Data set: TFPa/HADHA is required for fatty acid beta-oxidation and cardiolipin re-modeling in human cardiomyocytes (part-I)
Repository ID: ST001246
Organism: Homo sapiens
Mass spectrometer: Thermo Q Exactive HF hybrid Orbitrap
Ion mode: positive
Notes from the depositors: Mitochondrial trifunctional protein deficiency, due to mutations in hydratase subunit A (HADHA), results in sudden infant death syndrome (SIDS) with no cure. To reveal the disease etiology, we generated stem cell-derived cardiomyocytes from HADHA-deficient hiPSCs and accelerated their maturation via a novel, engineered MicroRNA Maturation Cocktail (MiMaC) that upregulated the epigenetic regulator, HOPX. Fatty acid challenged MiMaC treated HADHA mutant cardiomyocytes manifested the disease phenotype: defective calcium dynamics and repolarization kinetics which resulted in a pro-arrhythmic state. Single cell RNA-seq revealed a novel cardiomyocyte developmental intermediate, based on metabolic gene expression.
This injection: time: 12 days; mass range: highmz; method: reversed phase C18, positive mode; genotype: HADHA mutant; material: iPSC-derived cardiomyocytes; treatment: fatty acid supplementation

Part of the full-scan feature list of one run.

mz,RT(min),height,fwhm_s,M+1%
1268.0931,7.42,7.1e5,3,90
1294.1048,7.43,6.7e4,2,-
1295.1093,7.44,7.2e4,2,52
1251.1492,7.47,7.1e4,4,-
1369.2159,7.47,4.4e4,3,98
1267.1489,7.48,6.5e5,4,88
1296.2471,7.48,4.7e5,3,94
1482.3030,7.48,4.1e5,3,99
1252.1525,7.48,6.3e4,4,47
1376.1897,7.48,6.3e4,3,85
1277.1693,7.48,5.8e4,3,108
1272.2438,7.49,8.9e4,3,-
1270.2339,7.50,2.0e5,3,85
1241.1355,7.50,1.7e5,4,84
1456.2879,7.50,9.8e4,3,85
1266.2042,7.52,6.2e5,3,71
1302.2425,7.52,2.0e5,3,94
1294.3575,7.52,1.4e5,3,125
1276.2273,7.53,2.4e5,3,89
1250.2101,7.53,1.1e5,6,79
1230.1180,7.96,2.9e5,2,85
1368.3850,7.96,1.3e5,3,127
1503.9560,7.96,4.6e4,3,69
1473.0174,7.97,5.5e4,4,108
1388.0448,7.98,5.1e5,7,92
1446.0026,7.98,1.9e5,7,95
1415.0602,7.98,1.4e5,7,86
1456.0338,7.98,6.0e4,2,76
1404.0079,7.98,5.8e4,3,-
1395.0598,7.98,5.1e4,2,-
1366.0427,7.98,4.6e4,2,-
1563.9160,7.98,4.5e4,2,-
1371.0493,7.98,4.5e4,3,-
1398.0761,7.98,1.9e5,4,83
1440.9890,7.98,6.3e4,4,-
1460.0403,7.98,6.2e4,1,56
1393.0678,7.99,2.0e5,5,-
1358.1080,7.99,1.7e5,6,-
1408.1022,7.99,1.4e5,2,87
1450.0022,7.99,1.3e5,5,-
1719.4712,7.99,9.6e4,3,-
1308.0910,7.99,6.1e4,3,-
1347.0555,7.99,5.9e4,2,-
1364.0215,7.99,5.6e4,4,-
1506.9631,7.99,5.3e4,7,83
1420.9778,7.99,5.1e4,4,102
1329.0605,7.99,4.8e4,3,-
1278.1439,7.99,8.6e4,4,-
1294.1046,7.99,7.4e4,4,-
1306.0682,7.99,5.7e4,3,-
1362.0200,8.00,9.4e4,4,-
1218.5260,8.00,7.5e4,3,-
1499.9454,8.00,5.5e4,1,-
1955.6493,8.00,5.0e4,2,-
1348.0577,8.00,4.7e4,2,59
1357.1021,8.00,1.8e5,6,-
1382.0258,8.00,1.5e5,4,112
1330.4216,8.00,6.0e4,2,-
1219.4582,8.00,6.0e4,2,-
1372.0513,8.00,7.0e4,2,-
1419.9778,8.00,5.8e4,3,-
1340.1158,8.01,6.1e5,5,84
1304.0593,8.01,1.4e5,4,79
1451.0033,8.01,7.8e4,3,102
1351.0858,8.01,7.0e4,4,79
1356.0818,8.01,5.8e4,6,-
1309.0949,8.01,5.5e4,3,105
1260.7524,8.01,5.4e4,3,-
1392.0559,8.01,3.3e5,6,-
1256.1554,8.01,3.3e5,4,97
1324.0681,8.01,3.2e5,3,94
1272.9903,8.01,2.8e5,4,46
1298.1408,8.01,2.1e5,6,-
1288.1009,8.01,2.0e5,4,102
1449.0051,8.01,1.7e5,5,-
1394.0630,8.01,1.2e5,4,55
1236.3601,8.01,1.2e5,3,88
1234.3597,8.01,1.1e5,2,-
1339.0334,8.01,1.0e5,3,103
1361.0173,8.01,9.9e4,5,-
1402.0856,8.01,9.5e4,4,-
1363.0199,8.01,8.4e4,5,-
1329.3460,8.01,8.0e4,3,-
1414.0556,8.01,6.8e4,2,-
1386.0366,8.01,6.5e4,3,-
1295.1073,8.01,5.7e4,4,36
1300.1490,8.01,1.1e5,5,-
1441.9869,8.01,9.8e4,2,60
1367.0482,8.01,7.6e4,3,95
1318.1198,8.01,6.3e4,3,75
1359.1096,8.01,6.2e4,5,37
1312.0835,8.01,5.0e4,1,-
1235.3633,8.02,1.5e5,3,-
1385.0256,8.02,1.2e5,4,-
1303.0563,8.02,1.1e5,4,-
1403.0911,8.02,8.5e4,3,-
1346.0505,8.02,7.5e4,5,-
1505.9613,8.02,7.5e4,1,-
1718.4684,8.02,6.7e4,2,-
1344.0370,8.02,5.0e4,4,-
1439.9868,8.02,6.2e4,1,-
1418.0672,8.04,5.0e4,3,-
1435.0375,8.04,4.7e4,3,-
1324.1572,8.05,1.0e5,2,102
1299.1453,8.06,2.3e5,5,-
1456.0329,8.06,4.7e4,3,-
1323.2123,8.07,1.4e5,3,-
1274.2711,8.07,4.8e4,1,-
1281.2013,8.07,1.2e5,3,80
1324.2233,8.08,9.9e4,3,41
1255.1903,8.09,5.7e4,5,70
1348.2835,8.12,6.8e4,3,89
1280.2579,8.13,5.0e4,3,66
1337.2105,8.13,4.5e4,3,101
1306.2745,8.17,1.0e5,5,94
1443.4085,8.32,7.9e4,3,113
1442.4080,8.32,5.4e4,3,-
1328.1962,8.61,2.3e5,3,91
1519.4254,8.68,5.7e4,4,-
1517.4274,8.69,5.6e4,4,117
1441.9140,8.76,2.1e5,3,93
1523.8589,8.76,5.8e4,5,-
1464.8978,8.76,1.6e5,7,-
1521.8540,8.76,7.6e4,4,-
1463.8992,8.78,2.1e5,6,-
1443.9253,8.78,1.3e5,5,44
1522.8584,8.78,7.4e4,5,-
1543.9587,8.78,6.7e4,4,60
1520.9579,8.78,5.7e4,5,-
1542.8421,8.80,5.4e4,3,82
1419.9323,8.80,6.0e5,5,90
1539.9276,8.80,3.5e5,4,94
1504.4271,8.80,2.6e5,4,-
1514.9186,8.80,2.0e5,4,121
1464.9914,8.80,2.0e5,5,-
1465.9042,8.80,1.5e5,5,95
1544.4003,8.80,1.1e5,4,104
1587.8734,8.80,8.3e4,4,80
1655.8356,8.80,6.1e4,4,94
1527.9044,8.80,5.7e4,4,-
1529.4220,8.80,5.2e4,3,104
1580.3553,8.80,5.0e4,4,63
1524.3981,8.80,5.0e4,2,-
1569.8697,8.80,4.9e4,4,-
1563.8445,8.80,4.9e4,3,116
1590.3521,8.80,4.9e4,4,133
1383.3964,8.80,4.9e4,3,96
1507.3743,8.80,4.6e4,3,134
1517.9341,8.81,6.1e5,6,81
1490.4119,8.81,4.0e5,3,69
1547.8679,8.81,3.6e5,4,135
1478.9159,8.81,2.9e5,3,174
1494.0138,8.81,2.8e5,2,-
1493.4360,8.81,2.7e5,4,-
1483.8913,8.81,1.7e5,3,88
1605.8228,8.81,1.5e5,4,108
1487.4039,8.81,1.1e5,3,106
1597.8883,8.81,1.1e5,4,114
1476.4107,8.81,1.0e5,2,104
1523.9813,8.81,9.3e4,4,38
1574.3760,8.81,9.1e4,5,85
1505.9271,8.81,8.5e4,3,-
1572.8791,8.81,7.3e4,4,97
1506.8697,8.81,7.0e4,3,88
1604.3607,8.81,6.6e4,4,-
1441.1948,8.81,6.4e4,4,90
1630.8336,8.81,6.3e4,4,138
1691.7996,8.81,6.2e4,3,71
1517.4150,8.81,5.8e4,2,-
1577.3448,8.81,5.6e4,2,133
1524.8599,8.81,4.7e4,5,-
1372.9403,8.81,4.6e4,9,49
1557.3884,8.81,4.6e4,4,231
1439.9803,8.81,4.5e4,4,-
1496.0733,8.81,4.5e4,2,97
1602.8535,8.81,4.5e4,3,105
1593.8584,8.81,4.3e4,3,-
1468.4284,8.82,4.2e5,3,59
1519.3821,8.82,1.9e5,3,109
1461.9127,8.82,1.8e5,4,-
1548.3713,8.82,1.2e5,3,95
1544.8701,8.82,9.2e4,3,86
1663.7852,8.82,9.0e4,3,81
1442.1538,8.82,8.1e4,3,-
1441.0855,8.82,7.9e4,2,-
1454.9180,8.82,7.6e4,3,149
1465.4204,8.82,5.7e4,3,-
1602.3556,8.82,5.5e4,4,86
1615.8703,8.82,5.1e4,4,136
1498.3998,8.82,5.1e4,3,-
1560.3654,8.82,4.8e4,3,132
1519.8777,8.82,1.1e5,3,187
1520.8712,8.82,1.0e5,3,-
1528.9151,8.82,8.2e4,4,-
1512.4078,8.82,5.6e4,4,-
1559.8991,8.82,5.3e4,4,-
1570.8770,8.83,5.8e4,4,-
1533.3977,8.84,1.1e5,2,92
1531.8935,8.84,1.0e5,4,133
1562.3747,8.84,8.5e4,4,78
1562.8736,8.84,7.8e4,5,-
1500.8969,8.84,6.0e4,3,119
1492.4293,8.84,3.7e5,3,92
1574.8881,8.84,2.8e5,4,63
1500.4076,8.84,1.1e5,2,63
1600.8806,8.84,7.1e4,4,-
1568.8663,8.84,6.4e4,4,-
1552.3893,8.84,5.8e4,2,-
1525.8696,8.84,5.1e4,5,-
1509.3986,8.84,5.1e4,4,87
1517.4324,8.85,2.3e5,2,38
1545.9042,8.85,1.4e5,3,-
1513.4135,8.85,9.7e4,1,186
1526.0806,8.85,8.6e4,3,-
1506.4384,8.86,5.4e5,2,-
1416.9826,8.86,3.3e5,8,39
1480.9321,8.86,2.9e5,5,161
1502.9137,8.86,2.5e5,3,115
1470.4432,8.86,1.2e5,5,-
1465.9973,8.87,2.4e5,5,-
1540.0918,8.87,2.2e5,5,-
1517.0218,8.88,4.3e5,5,134
1431.9745,8.88,3.4e5,4,84
1511.0594,8.88,2.5e5,3,58
1572.0547,8.88,1.5e5,6,-
1551.0959,8.89,7.1e5,3,79
1467.2259,8.89,7.1e5,5,96
1467.7904,8.89,5.4e5,4,-
1449.7660,8.89,5.4e5,5,-
1471.7433,8.89,4.2e5,5,-
1509.0482,8.89,3.8e5,3,-
1472.1790,8.89,3.6e5,6,105
1523.0691,8.89,3.4e5,4,81
1786.2232,8.89,2.9e5,3,-
1483.9516,8.90,2.4e5,5,-
1788.2297,8.90,2.3e5,4,-
1450.7673,8.91,5.6e5,4,60
1472.7448,8.91,3.7e5,5,-
1510.0513,8.91,2.8e5,5,-
1571.0479,8.91,1.3e5,4,-
1502.9180,8.92,3.8e5,4,-
1787.2294,8.92,2.9e5,6,-
1483.4513,8.92,2.2e5,5,62
1491.9262,8.92,2.0e5,6,-
1480.4453,8.93,1.8e5,2,108
1510.4120,8.93,1.2e5,5,-
1488.4293,8.93,8.7e4,4,-
1502.4261,8.94,2.8e5,4,-
1491.4367,8.94,2.7e5,4,-
1481.4412,8.94,2.1e5,3,-
1513.4173,8.94,1.9e5,6,-
1544.9034,8.94,1.4e5,4,-
1499.4200,8.94,1.1e5,3,34
1523.4137,8.95,1.1e5,1,-
1567.8725,8.95,1.0e5,2,-
1516.4273,8.95,4.8e5,7,266
1509.9110,8.95,2.7e5,10,102
1563.8824,8.95,7.9e4,2,-
1526.9054,8.95,7.2e4,2,-
1411.9604,8.95,6.5e4,4,-
1504.9322,8.96,4.9e5,7,-
1545.4041,8.96,1.9e5,8,74
1546.9052,8.96,1.3e5,7,-
1542.3989,8.96,8.5e4,4,-
1570.8849,8.96,7.1e4,5,111
1532.9019,8.96,7.0e4,5,-
1554.9026,8.96,6.7e4,8,-
1434.9499,8.96,6.0e4,3,-
1489.4291,8.96,5.8e4,3,-
1576.3945,8.97,1.3e5,7,-
1493.4390,8.97,1.1e5,5,-
1563.3876,8.97,8.7e4,2,-
1412.9658,8.97,4.8e4,5,-
1545.9053,8.98,2.1e5,6,-
1514.9400,8.98,1.9e5,5,-
1451.0782,8.98,1.5e5,2,-
1515.4340,8.98,1.4e5,4,-
1574.3829,8.98,1.1e5,5,-
1589.8917,8.98,1.0e5,7,-
1523.9736,8.98,8.8e4,4,-
1568.8803,8.98,7.6e4,7,-
1563.0972,8.98,6.7e4,4,99
1428.9856,8.98,6.1e4,5,-
1579.8866,8.98,5.5e4,3,95
1433.9452,8.98,4.7e4,3,-
1521.0550,8.98,4.5e4,4,-
1451.2519,8.98,4.5e4,2,-
1467.2785,8.98,4.3e4,2,-
1518.4422,8.99,6.0e5,5,98
1506.9456,8.99,4.7e5,7,128
1574.8870,8.99,3.5e5,9,-
1557.9125,8.99,1.4e5,6,138
1631.8408,8.99,1.2e5,10,-
1526.9230,8.99,1.1e5,4,-
1527.4282,8.99,9.1e4,4,67
1523.4145,8.99,9.0e4,3,102
1493.2364,8.99,7.2e4,3,-
1524.9074,8.99,6.6e4,3,-
1565.4010,8.99,6.5e4,4,86
1553.3876,8.99,5.7e4,3,84
1701.8298,8.99,5.6e4,3,-
1585.3852,8.99,5.5e4,5,-
1476.2044,8.99,5.5e4,3,-
1577.3965,8.99,5.3e4,6,82
1501.4223,8.99,4.8e4,5,-
1621.8609,8.99,4.6e4,2,89
1555.4046,9.00,8.0e4,4,109
1547.4140,9.00,7.4e4,7,86
1583.8986,9.00,7.0e4,3,119
1604.3627,9.00,5.7e4,5,-
1541.9417,9.00,6.5e5,6,105
1528.9327,9.00,2.8e5,5,141
1480.0120,9.00,2.7e5,4,21
1602.9079,9.00,1.5e5,8,-
1532.4584,9.00,1.2e5,6,-
1536.9313,9.00,1.1e5,7,95
1572.4228,9.00,1.1e5,6,-
1543.4501,9.00,9.6e4,9,-
1635.8554,9.00,9.0e4,15,-
1617.3722,9.00,8.8e4,5,115
1457.0139,9.00,8.7e4,6,-
1593.8759,9.00,8.2e4,8,106
1613.8782,9.00,8.0e4,7,102
1439.9837,9.00,6.6e4,6,-
1612.8524,9.00,6.6e4,4,-
1590.4291,9.00,6.3e4,4,156
1533.4057,9.00,6.0e4,5,187
1547.9009,9.00,5.9e4,4,107
1539.4285,9.00,5.7e4,4,108
1573.4021,9.00,4.7e4,5,-
1573.8839,9.01,3.1e5,9,-
1520.4620,9.01,2.3e5,5,54
1437.9798,9.01,1.5e5,5,-
1616.8744,9.01,1.2e5,6,86
1586.8871,9.01,1.1e5,6,122
1534.9088,9.01,8.0e4,3,-
1600.4015,9.01,7.0e4,6,-
1535.4127,9.01,6.2e4,4,208
1584.3826,9.01,5.9e4,5,-
1553.9000,9.01,5.4e4,8,-
1642.8674,9.01,5.1e4,4,91
1560.9091,9.01,4.9e4,2,-
1567.4097,9.01,4.8e4,4,93
1619.3747,9.01,4.7e4,3,-
1660.8628,9.02,1.1e5,11,63
1604.8726,9.02,6.3e4,5,92
1565.8996,9.02,5.9e4,5,112
1655.8381,9.02,5.4e4,5,-
1647.8548,9.02,5.3e4,5,-
1639.8904,9.02,4.3e4,5,-
1531.9568,9.02,1.9e5,5,-
1459.9625,9.02,1.5e5,5,-
1456.0107,9.02,1.5e5,5,-
1571.9195,9.02,1.3e5,4,-
1629.8757,9.02,8.2e4,3,-
1527.9288,9.02,7.7e4,5,-
1646.3484,9.02,7.1e4,4,83
1675.8282,9.02,6.1e4,6,-
1596.8855,9.02,5.9e4,6,-
1537.4167,9.02,4.8e4,3,68
1652.8332,9.02,4.5e4,7,-
1614.3669,9.02,4.4e4,7,-
1597.3855,9.02,4.3e4,6,101
1525.9137,9.03,7.3e4,7,151
1641.8813,9.03,4.5e4,11,-
1715.8124,9.03,6.2e4,6,-
1629.3761,9.03,4.6e4,6,158
1599.9007,9.04,2.4e5,6,121
1659.8614,9.04,1.8e5,7,-
1542.4441,9.04,1.8e5,5,-
1438.9842,9.04,1.3e5,5,-
1632.8443,9.04,1.3e5,8,84
1657.8568,9.04,1.2e5,8,-
1395.9304,9.04,1.2e5,8,-
1460.9657,9.04,1.1e5,5,51
1544.9407,9.04,1.1e5,6,-
1615.8756,9.04,1.0e5,7,-
1374.9508,9.04,9.6e4,7,-
1391.9786,9.04,8.9e4,6,-
1601.4016,9.04,8.6e4,6,305
1661.8720,9.04,8.4e4,6,-
1630.8789,9.04,7.4e4,4,-
1642.8824,9.04,7.0e4,4,-
1716.8170,9.04,7.0e4,10,136
1645.8506,9.04,6.7e4,5,-
1595.8808,9.04,6.6e4,8,-
1616.3704,9.04,6.0e4,6,-
1690.8009,9.04,5.9e4,7,115
1659.3563,9.04,5.5e4,6,81
1597.8880,9.04,5.4e4,7,78
1653.8320,9.04,5.4e4,1,69
1570.9067,9.04,5.3e4,3,201
1656.8483,9.04,5.1e4,5,-
1705.8083,9.04,4.9e4,3,-
1561.8767,9.04,4.7e4,6,-
1776.7737,9.04,4.6e4,6,96
1572.9194,9.05,6.4e4,4,-
1646.8520,9.07,5.6e4,6,-
1692.8047,9.07,5.8e4,11,-
1719.8181,9.07,4.5e4,6,77
